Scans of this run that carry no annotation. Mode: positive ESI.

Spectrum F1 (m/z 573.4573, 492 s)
LARGE at m/z 317.1714.
SMALL at m/z 571.4510	570.4433	319.1841	318.1769.

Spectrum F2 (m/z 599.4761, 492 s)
LARGE at m/z 597.4321	317.1721.
SMALL at m/z 596.8980	596.4858	596.3994	544.3651	543.3743	427.3617	347.2180	345.1961	343.2253	339.0874	319.1856	318.1781	313.2005	255.1137	173.1558	103.9565.

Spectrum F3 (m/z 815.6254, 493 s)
LARGE at m/z 814.0942	813.6277	813.5641	812.6268	812.5463	811.5446	804.5797	803.5372	794.2776	757.4896	749.5425	561.3937	515.3490	443.3013	403.2878	365.1454	226.9510	183.0725.

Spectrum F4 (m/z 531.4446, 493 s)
LARGE at m/z 276.1657	275.1626	261.1441.
SMALL at m/z 529.3650	473.4147	278.1764	277.1757	273.2105	262.1494	235.1303	221.0852	208.0975	181.2021	171.9961	151.9318	118.0777	105.0698	95.0542.

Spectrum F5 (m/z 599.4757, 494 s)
LARGE at m/z 597.4169	596.9013	596.4041	318.1736	317.1727.
SMALL at m/z 597.2197	345.2022	344.2225	319.1872	315.1450	289.1411	255.2092	255.1520	234.8285	199.0949	167.1281	151.8069	143.1075.

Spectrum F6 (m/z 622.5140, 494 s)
LARGE at m/z 620.5231	620.4493	619.4417	466.1479	453.4118	400.2550	365.1363	363.2180	352.3012	321.2575	303.1674	243.9413	243.1252	239.0979	168.0755	129.0455	127.0401	112.0522.

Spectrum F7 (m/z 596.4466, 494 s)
LARGE at m/z 593.4381	343.2255	317.1733.
SMALL at m/z 594.9305	594.5256	594.4329	594.0952	573.4012	559.4265	531.4131	487.3263	427.2964	343.1880	318.1700	265.9688	226.9460	173.1618	125.0936.

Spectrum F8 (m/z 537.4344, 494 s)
LARGE at m/z 535.3966	490.2191	329.0925	266.2446	110.0653.
SMALL at m/z 534.4146	508.2083	303.2470	281.3061	251.1308	250.8882	231.0923	224.1680	216.9241	177.8662	175.1109	130.0119	129.0816.

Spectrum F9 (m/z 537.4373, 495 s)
LARGE at m/z 535.3985	534.4220	381.2656	363.7938	191.0300	129.9868.
SMALL at m/z 535.5208	466.3062	425.2307	408.2507	388.9101	371.2179	359.9335	327.2297	249.1428	223.0021	137.0938	64.0113.

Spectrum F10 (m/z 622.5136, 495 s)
LARGE at m/z 620.4653	619.4476	596.9274	509.8228	503.3152	467.2471	385.2520	335.1819	321.2441	304.1407	272.1463	237.1529	235.1147	156.0761	151.1336	148.9244	142.1810	111.0500.

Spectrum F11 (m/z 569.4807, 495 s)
LARGE at m/z 317.1712.
SMALL at m/z 567.9053	567.4214	567.3506	566.4094	318.1744	317.1182	315.1570	158.9626.

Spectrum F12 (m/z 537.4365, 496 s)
LARGE at m/z 535.3987	535.2720	499.2774	497.2733.
SMALL at m/z 535.6356	497.3368	475.4279	471.3382	369.2081	282.2803	272.1822	261.7852	257.8554	253.0468	237.0701	191.1066	161.8739	126.9238.

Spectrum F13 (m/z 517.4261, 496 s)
LARGE at m/z 233.1156.
SMALL at m/z 515.3572	514.3359	471.2961	381.8636	324.7056	315.1980	298.2221	270.2500	263.1705	261.1561	235.1293	234.1203	220.1692	215.1000	191.1066	157.0965	133.0746.

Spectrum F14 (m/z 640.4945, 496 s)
LARGE at m/z 638.5258	638.4550	638.3934	637.5437	637.4556	611.4506	608.7277	602.3712	576.3698	575.3726	573.4349	537.4054	291.2306	265.9489	239.1690	238.1123	227.0894	212.7644.

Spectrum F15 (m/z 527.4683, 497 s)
LARGE at m/z 525.4262	457.3545	283.2835	275.1647	274.9318	266.1208	247.2379	243.1433	237.2385	234.2281	227.9587	226.9540	193.0966	184.8869	145.0960	131.1114	131.0841	123.0754.

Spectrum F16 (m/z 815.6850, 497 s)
LARGE at m/z 813.5771	813.5573	813.5352	813.2489	788.1352	750.4941	750.0856	561.3312	556.5789	531.3301	519.3722	504.3371	461.2935	445.2507	434.2168	375.1845	279.0754	166.0598.

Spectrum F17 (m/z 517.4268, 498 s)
LARGE at m/z 234.1160	233.1162.
SMALL at m/z 515.8344	515.3806	430.3800	291.1899	252.0514	249.1470	235.1310	203.9926	195.7807	161.0300	158.9875	154.9490	144.0150	142.0796	117.0210	105.0073.

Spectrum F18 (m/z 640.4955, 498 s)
LARGE at m/z 638.9345	638.5751	638.5328	638.4385	637.4997	637.4431	622.9498	571.3807	505.3356	485.3302	437.2845	401.2195	385.2025	359.2150	334.1799	233.0913	209.0819	151.1531.

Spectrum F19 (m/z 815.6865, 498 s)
LARGE at m/z 814.0337	813.5620	812.5986	812.5462	811.5923	573.3723	563.4008	561.3367	461.3320	457.3274	447.3340	319.1980	267.1241	262.1199	253.1639	243.1030	217.0321	129.9921.

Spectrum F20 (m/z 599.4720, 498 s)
LARGE at m/z 597.4075	317.1712.
SMALL at m/z 597.4498	596.8925	596.4608	498.4684	483.3608	348.8454	346.2070	345.2032	319.1855	318.1757	315.1581	290.8541	271.1072	261.1050	132.0878	125.0645.

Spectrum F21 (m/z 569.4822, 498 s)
LARGE at m/z 567.4183	566.4839	522.2131	487.4089	485.3488	373.7122	327.2296	317.1733	315.2404	315.1451	299.1947	299.1328	297.2168	293.2874	291.2272	240.1264	226.9477	194.9997.

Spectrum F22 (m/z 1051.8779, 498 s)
LARGE at m/z 538.3984	537.3954.
SMALL at m/z 1049.6791	539.3984.

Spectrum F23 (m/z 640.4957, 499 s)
LARGE at m/z 638.4424	637.4743	537.3872.

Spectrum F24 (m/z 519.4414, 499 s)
LARGE at m/z 517.3810	235.1322	234.1163	233.1156.
SMALL at m/z 517.4352	516.3588	407.2376	365.1398	296.9943	262.1588	203.1898	169.0797	168.1862	159.1156	143.0170	142.0744	140.0809	115.8945.

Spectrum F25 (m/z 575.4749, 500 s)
LARGE at m/z 573.4077	320.1886	319.1886	317.1753.
SMALL at m/z 510.3126	504.4205	472.3462	461.7914	459.3488	409.1997	285.2385	281.2259	242.9619	233.0642	225.1066	222.9567	219.0672	107.9891.

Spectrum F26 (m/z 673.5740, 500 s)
LARGE at m/z 671.4908	641.4476	640.9478	640.4474	417.2242.
SMALL at m/z 641.9464	538.3879	537.3879	419.2350	418.2278	392.2390	391.2469	389.2391	317.1683	290.1392	274.1512	239.9541	223.0972.

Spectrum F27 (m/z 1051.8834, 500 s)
LARGE at m/z 538.3979	537.3953.
SMALL at m/z 629.3943	539.4000	469.9550	226.9565.

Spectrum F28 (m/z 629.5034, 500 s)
LARGE at m/z 627.4694	626.9277	626.4469	608.7488	429.2771	411.3630	369.2594	347.2170	346.2129	345.2014	321.2067	311.2134	241.0698	231.1984	185.1320	173.1529	117.0972	115.1120.

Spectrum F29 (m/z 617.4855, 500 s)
LARGE at m/z 615.4184	614.3988	544.3758	333.1664	233.0760.
SMALL at m/z 614.4529	577.3417	573.3964	569.6888	392.3062	361.2009	335.1728	334.1697	331.1540	287.1663	243.1406	240.9588	97.0479.

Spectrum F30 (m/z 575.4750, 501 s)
LARGE at m/z 575.4828	573.4120	320.1904	319.1869	317.1693	240.9595.
SMALL at m/z 572.4301	572.4088	550.7030	539.3893	460.3143	429.3046	293.1721	291.1836	291.1157	264.1816	241.0799	168.9970.

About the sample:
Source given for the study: LapTop
Acquired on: maXis
Study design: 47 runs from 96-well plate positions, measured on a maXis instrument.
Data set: LapTop v2
MassIVE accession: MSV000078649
